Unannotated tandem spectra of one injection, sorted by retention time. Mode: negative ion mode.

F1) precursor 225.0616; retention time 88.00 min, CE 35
M/Z|height
178.947|0.124
207.115|1.000
209.054|0.072

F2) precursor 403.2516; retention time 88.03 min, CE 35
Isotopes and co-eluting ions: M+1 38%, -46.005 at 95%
M/Z|height
153.132|0.357
311.124|0.032
339.235|0.832
357.235|0.765
358.919|0.175
369.215|0.280
371.212|0.042
374.127|0.044
385.203|1.000
385.880|0.132
387.369|0.605
388.127|0.030

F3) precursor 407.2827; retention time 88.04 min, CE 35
M/Z|height
343.395|0.090
389.362|1.000

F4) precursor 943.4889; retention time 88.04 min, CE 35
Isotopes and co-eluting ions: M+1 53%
M/Z|height
306.296|1.000
746.493|0.678
780.900|0.276
882.391|0.564
883.434|0.270
898.605|0.158
911.962|0.989
927.454|0.361

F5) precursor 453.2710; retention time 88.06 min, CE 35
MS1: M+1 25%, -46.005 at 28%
M/Z|height
407.418|1.000
435.060|0.050

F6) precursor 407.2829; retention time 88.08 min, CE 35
M/Z|height
343.313|0.036
389.390|1.000

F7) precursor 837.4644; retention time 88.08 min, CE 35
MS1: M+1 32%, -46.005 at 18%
M/Z|height
248.736|0.087
397.353|0.385
424.294|0.046
454.985|0.067
506.397|0.052
515.621|0.156
563.394|0.038
571.334|0.125
579.640|0.039
588.437|0.241
653.073|0.033
661.558|0.245
673.609|0.078
683.500|0.044
687.027|0.087
689.579|0.062
713.899|0.056
722.535|0.212
744.685|0.133
746.586|0.211
761.232|0.107
790.784|0.646
791.586|0.301
793.224|0.365
801.594|0.033
809.371|0.087
819.210|1.000
835.227|0.093

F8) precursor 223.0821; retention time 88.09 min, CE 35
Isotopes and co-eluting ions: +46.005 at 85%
M/Z|height
162.986|1.000
177.204|0.030
179.115|0.047

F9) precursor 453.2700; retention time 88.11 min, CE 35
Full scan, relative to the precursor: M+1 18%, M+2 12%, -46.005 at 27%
M/Z|height
407.355|1.000
434.967|0.046

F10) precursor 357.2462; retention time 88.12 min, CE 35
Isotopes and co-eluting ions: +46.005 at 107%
M/Z|height
187.103|0.046
201.129|0.051
215.132|0.052
227.277|0.039
229.251|0.040
243.180|0.034
257.044|0.044
285.316|0.057
299.372|0.064
311.191|0.061
313.383|0.032
323.294|0.142
339.328|1.000
341.388|0.182

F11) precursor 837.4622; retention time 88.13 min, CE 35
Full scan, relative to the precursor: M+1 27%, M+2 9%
M/Z|height
278.879|0.076
429.480|0.418
473.421|0.129
493.332|0.363
519.285|0.066
547.355|0.206
589.405|0.084
623.564|0.220
655.632|0.296
680.821|0.282
690.401|0.463
705.797|0.066
706.481|0.239
719.578|0.056
733.193|0.138
755.266|0.178
761.730|0.216
769.485|0.521
775.590|0.158
777.764|0.230
790.660|1.000
791.703|0.712
793.636|0.149
805.221|0.163
818.846|0.718
819.498|0.324
820.631|0.473
822.297|0.066

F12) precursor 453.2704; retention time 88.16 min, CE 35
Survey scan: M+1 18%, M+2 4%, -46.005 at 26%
M/Z|height
407.382|1.000

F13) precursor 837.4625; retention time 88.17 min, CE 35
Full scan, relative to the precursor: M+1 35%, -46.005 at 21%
M/Z|height
269.082|0.246
431.475|0.320
452.275|0.078
477.066|0.352
479.348|0.252
483.227|0.222
492.143|0.181
525.607|0.252
527.755|0.195
555.482|0.080
560.737|0.099
580.247|0.203
593.282|0.437
636.990|0.133
644.921|0.087
690.568|0.171
702.935|0.164
705.649|0.239
728.109|0.104
752.466|0.082
756.521|0.152
775.076|1.000
783.512|0.088
790.688|0.793
791.637|0.496
792.297|0.100
807.596|0.376
819.137|0.147

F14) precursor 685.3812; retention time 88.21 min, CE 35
M/Z|height
345.287|0.035
386.148|0.032
407.435|0.075
409.361|0.102
449.340|0.071
471.561|0.088
556.429|0.083
609.137|0.116
624.878|0.032
639.021|1.000
643.502|0.044
667.046|0.151
667.682|0.104

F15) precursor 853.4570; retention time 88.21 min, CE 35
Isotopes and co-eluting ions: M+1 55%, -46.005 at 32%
M/Z|height
285.243|0.076
395.146|0.053
414.850|0.036
477.182|0.236
482.535|0.206
500.425|0.178
508.374|0.112
575.477|0.149
579.277|0.132
597.190|0.261
611.309|0.187
665.595|0.085
683.549|0.131
725.705|0.110
735.370|0.057
806.365|0.071
807.419|0.222
809.692|0.131
810.347|0.105
810.993|0.261
814.956|0.064
817.648|0.484
831.071|0.153
834.434|0.105
835.498|1.000
853.466|0.171

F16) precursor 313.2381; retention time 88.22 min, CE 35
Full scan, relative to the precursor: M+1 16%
M/Z|height
185.198|0.045
197.246|0.573
199.227|0.150
227.146|0.038
229.015|0.036
253.026|0.078
255.199|0.079
267.205|0.320
269.255|0.187
270.072|0.049
294.705|0.191
295.358|1.000

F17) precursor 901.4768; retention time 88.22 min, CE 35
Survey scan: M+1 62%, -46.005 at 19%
M/Z|height
283.054|0.301
319.367|0.248
377.180|0.085
447.344|0.097
491.538|0.089
669.581|0.171
706.094|0.039
777.134|0.271
801.645|0.036
805.970|0.337
814.533|0.757
825.477|0.040
826.795|0.062
837.272|0.465
843.733|0.133
855.219|1.000
857.017|0.159
857.742|0.356
882.578|0.057
883.508|0.357
886.663|0.142
893.879|0.260

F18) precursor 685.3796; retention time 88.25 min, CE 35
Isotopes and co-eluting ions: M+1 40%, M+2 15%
M/Z|height
249.299|0.161
278.350|0.041
336.332|0.050
341.417|0.046
389.381|0.102
391.275|0.058
407.038|0.075
447.468|0.074
448.299|0.044
485.035|0.126
522.657|0.061
559.255|0.038
577.103|0.050
604.982|0.097
611.162|0.073
625.519|0.096
639.207|1.000
653.196|0.082
667.179|0.032

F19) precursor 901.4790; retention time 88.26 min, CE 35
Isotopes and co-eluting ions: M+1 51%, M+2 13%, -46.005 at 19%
M/Z|height
427.353|0.447
481.411|0.110
521.394|0.062
577.267|0.044
594.483|0.447
595.211|0.184
605.342|0.202
646.570|0.108
703.712|0.176
733.710|0.163
759.628|0.123
778.244|0.059
827.683|0.313
850.470|0.206
854.893|0.617
855.656|0.120
857.062|0.114
880.949|0.097
882.450|0.062
883.198|1.000
886.408|0.070

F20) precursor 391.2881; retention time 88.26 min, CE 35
M/Z|height
276.322|0.050
299.361|0.037
327.274|0.077
345.166|1.000
372.697|0.053
373.406|0.271
375.401|0.034

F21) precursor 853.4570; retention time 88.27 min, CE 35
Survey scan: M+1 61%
M/Z|height
289.063|0.252
336.960|0.126
412.165|0.268
452.338|0.128
522.328|0.219
544.275|0.381
575.421|0.213
595.462|0.563
605.992|0.191
671.449|0.094
676.461|0.689
705.178|0.259
750.744|0.135
753.348|0.153
756.382|0.372
758.585|0.527
778.604|0.093
784.868|0.100
793.921|0.840
806.542|0.305
807.531|0.120
808.272|0.595
809.298|1.000
809.933|0.176
815.476|0.113
821.630|0.616
831.173|0.285
835.353|0.640

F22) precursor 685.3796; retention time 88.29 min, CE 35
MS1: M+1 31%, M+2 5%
M/Z|height
249.219|0.190
345.352|0.039
407.220|0.083
447.471|0.032
485.034|0.057
621.602|0.034
623.595|0.041
639.227|1.000
641.544|0.034
667.169|0.036
668.755|0.033

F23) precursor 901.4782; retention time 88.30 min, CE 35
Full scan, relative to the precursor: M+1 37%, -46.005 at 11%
M/Z|height
554.616|0.078
577.428|0.473
609.388|0.085
685.514|0.576
695.437|0.085
709.126|0.134
741.985|0.144
775.530|0.177
805.721|0.099
830.641|0.345
838.867|0.897
841.385|0.078
855.491|0.648
857.551|0.179
863.441|1.000
866.012|0.264
878.826|0.114
883.329|0.416
884.457|0.374
886.448|0.823

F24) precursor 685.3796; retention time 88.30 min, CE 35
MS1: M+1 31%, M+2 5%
M/Z|height
201.052|0.034
228.990|0.072
262.301|0.038
292.144|0.041
423.675|0.050
484.973|0.035
522.486|0.039
582.968|0.118
589.294|0.042
590.142|0.049
596.369|0.245
598.958|0.031
601.763|0.118
610.202|0.056
615.286|0.044
618.646|0.105
623.596|0.041
627.631|0.059
638.255|0.038
639.506|0.343
640.300|1.000
642.221|0.144
649.889|0.116
667.421|0.033
668.924|0.203

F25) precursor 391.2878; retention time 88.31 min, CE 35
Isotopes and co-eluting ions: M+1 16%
M/Z|height
276.198|0.035
327.352|0.097
337.388|0.031
345.161|1.000
373.282|0.214
375.309|0.037

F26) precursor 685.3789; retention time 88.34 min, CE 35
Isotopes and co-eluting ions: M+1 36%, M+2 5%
M/Z|height
249.285|0.059
250.215|0.042
277.227|0.141
279.299|0.047
408.302|0.046
457.060|0.031
485.454|0.073
486.537|0.058
569.673|0.041
602.160|0.092
624.495|0.071
631.044|0.054
639.668|0.273
640.356|1.000
662.514|0.116
667.681|0.056
668.319|0.043
669.259|0.056

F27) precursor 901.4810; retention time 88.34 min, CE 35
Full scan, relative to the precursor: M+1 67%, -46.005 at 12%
M/Z|height
523.308|0.160
558.303|0.718
622.230|1.000
624.552|0.562
750.375|0.113
805.175|0.113
810.272|0.262
856.284|0.738
860.441|0.711
866.471|0.431
868.411|0.312
883.175|0.113

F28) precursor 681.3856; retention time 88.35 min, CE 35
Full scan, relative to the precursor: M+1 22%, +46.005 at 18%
M/Z|height
248.964|0.131
277.329|1.000
322.002|0.031
324.998|0.042
327.855|0.036
397.114|0.124
403.217|0.169
415.361|0.041
421.253|0.247
461.247|0.032
478.297|0.041
597.290|0.082
637.268|0.057
645.288|0.045
661.823|0.042
663.444|0.108
666.023|0.043

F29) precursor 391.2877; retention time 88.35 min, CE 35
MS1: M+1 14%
M/Z|height
345.214|1.000
373.302|0.272

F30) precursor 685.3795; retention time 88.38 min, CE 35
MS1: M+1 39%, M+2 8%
M/Z|height
249.296|0.151
293.277|0.032
390.083|0.037
407.118|0.038
408.419|0.070
486.346|0.036
640.073|1.000
668.352|0.063

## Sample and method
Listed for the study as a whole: Petroselinum crispum, blank sample
Instrument: LTQ-FT (Thermo Fisher Scientific)
This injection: organism: Petroselinum crispum; cultivar: Paramount; tissue: shoot; treatment: cultivation shelf grown
Study: LC-MS analysis of parsley
